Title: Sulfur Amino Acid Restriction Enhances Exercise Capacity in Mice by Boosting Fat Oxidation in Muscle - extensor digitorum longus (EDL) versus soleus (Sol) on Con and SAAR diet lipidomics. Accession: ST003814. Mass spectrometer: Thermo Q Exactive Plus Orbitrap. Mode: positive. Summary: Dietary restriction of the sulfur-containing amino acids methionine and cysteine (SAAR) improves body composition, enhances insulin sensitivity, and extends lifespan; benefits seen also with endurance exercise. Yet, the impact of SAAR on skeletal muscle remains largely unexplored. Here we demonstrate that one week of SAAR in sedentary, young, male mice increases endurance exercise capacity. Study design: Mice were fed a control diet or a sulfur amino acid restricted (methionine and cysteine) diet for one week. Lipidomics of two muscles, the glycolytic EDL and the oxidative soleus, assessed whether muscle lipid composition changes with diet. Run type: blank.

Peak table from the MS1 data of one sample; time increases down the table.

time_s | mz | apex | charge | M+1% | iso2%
986 | 860.665 | 6.3e4 | - | - | -
987 | 626.534 | 1.0e5 | - | - | -
987 | 702.212 | 6.1e4 | - | - | -
989 | 713.611 | 7.9e4 | - | - | -
989 | 412.188 | 7.4e4 | - | - | -
989 | 445.222 | 6.8e4 | - | - | -
989 | 626.591 | 5.8e4 | - | - | -
989 | 717.564 | 5.0e4 | - | - | -
990 | 617.511 | 1.6e5 | - | - | -
990 | 788.608 | 6.0e4 | - | - | -
990 | 283.282 | 5.6e4 | - | - | -
992 | 577.518 | 2.1e5 | 1 | 40 | -
992 | 782.648 | 9.8e4 | - | - | -
992 | 642.528 | 7.7e4 | - | - | -
993 | 600.555 | 1.6e5 | - | - | -
993 | 432.279 | 8.1e4 | - | - | -
993 | 701.025 | 7.1e4 | - | - | -
993 | 696.647 | 5.4e4 | - | - | -
993 | 399.346 | 5.4e4 | - | - | -
994 | 788.749 | 2.0e5 | - | - | -
994 | 424.217 | 9.1e4 | - | - | -
994 | 724.771 | 8.4e4 | - | - | -
994 | 339.289 | 7.8e4 | - | - | -
994 | 610.184 | 6.5e4 | - | - | -
994 | 688.550 | 6.1e4 | - | - | -
994 | 480.395 | 5.8e4 | - | - | -
994 | 441.187 | 5.2e4 | - | - | -
996 | 746.326 | 1.4e5 | - | - | -
996 | 767.441 | 1.2e5 | - | - | -
996 | 764.637 | 1.0e5 | - | - | -
996 | 700.671 | 9.5e4 | - | - | -
996 | 808.665 | 8.1e4 | - | - | -
996 | 419.225 | 7.6e4 | - | - | -
996 | 551.239 | 6.3e4 | - | - | -
996 | 430.258 | 5.3e4 | - | - | -
997 | 643.526 | 1.3e5 | - | - | -
997 | 692.702 | 1.3e5 | - | - | -
997 | 712.608 | 1.3e5 | - | - | -
997 | 739.412 | 1.2e5 | - | - | -
997 | 603.534 | 1.1e5 | - | - | -
997 | 565.519 | 1.1e5 | - | - | -
997 | 450.357 | 6.9e4 | - | - | -
997 | 322.318 | 6.0e4 | - | - | -
999 | 615.579 | 2.2e5 | 1 | 42 | -
999 | 440.357 | 8.9e4 | - | - | -
999 | 906.848 | 8.7e4 | - | - | -
999 | 614.534 | 7.1e4 | - | - | -
999 | 284.294 | 6.9e4 | - | - | -
999 | 671.607 | 5.5e4 | - | - | -
1000 | 742.618 | 7.5e4 | - | - | -
1000 | 259.282 | 7.0e4 | - | - | -
1000 | 741.707 | 5.9e4 | - | - | -
1001 | 586.465 | 1.3e5 | - | - | -
1001 | 626.570 | 7.9e4 | - | - | -
1001 | 761.723 | 7.5e4 | - | - | -
1001 | 536.164 | 7.5e4 | - | - | -
1003 | 380.336 | 5.8e4 | - | - | -
1004 | 547.287 | 7.0e4 | - | - | -
1004 | 860.665 | 5.5e4 | - | - | -
1006 | 677.691 | 2.2e5 | 1 | 42 | -
1006 | 790.653 | 8.3e4 | - | - | -
1006 | 423.177 | 5.3e4 | - | - | -
1007 | 996.913 | 1.0e5 | - | - | -
1007 | 692.653 | 7.9e4 | - | - | -
1007 | 420.245 | 6.2e4 | - | - | -
1009 | 479.280 | 1.4e5 | - | - | -
1009 | 277.179 | 6.8e4 | - | - | -
1009 | 833.716 | 6.4e4 | - | - | -
1009 | 621.628 | 6.2e4 | - | - | -
1009 | 874.759 | 6.1e4 | - | - | -
1009 | 732.546 | 6.0e4 | - | - | -
1009 | 709.611 | 5.3e4 | - | - | -
1010 | 266.255 | 5.2e4 | - | - | -
1011 | 796.298 | 8.0e4 | - | - | -
1011 | 741.641 | 7.0e4 | - | - | -
1011 | 664.550 | 6.5e4 | - | - | -
1013 | 279.231 | 6.7e4 | - | - | -
1013 | 647.422 | 5.4e4 | - | - | -
1014 | 798.780 | 2.2e5 | 1 | 63 | -
1014 | 584.524 | 5.9e4 | - | - | -
1014 | 941.854 | 5.0e4 | - | - | -
1016 | 740.638 | 1.3e5 | - | - | -
1016 | 706.741 | 9.4e4 | - | - | -
1016 | 430.258 | 5.5e4 | - | - | -
1017 | 704.656 | 6.4e4 | - | - | -
1018 | 757.701 | 7.6e4 | - | - | -
1018 | 723.706 | 6.4e4 | - | - | -
1018 | 484.384 | 5.6e4 | - | - | -
1018 | 394.352 | 5.4e4 | - | - | -
1018 | 360.207 | 5.1e4 | - | - | -
1020 | 789.621 | 7.5e4 | - | - | -
1020 | 696.648 | 6.7e4 | - | - | -
1020 | 576.464 | 6.6e4 | - | - | -
1020 | 558.433 | 4.9e4 | - | - | -
1021 | 619.526 | 1.9e5 | 1 | 40 | -
1021 | 766.654 | 1.6e5 | 1 | 46 | -
1021 | 698.630 | 8.1e4 | - | - | -
1021 | 654.602 | 6.5e4 | - | - | -
1023 | 475.414 | 8.0e4 | - | - | -
1023 | 552.483 | 6.0e4 | - | - | -
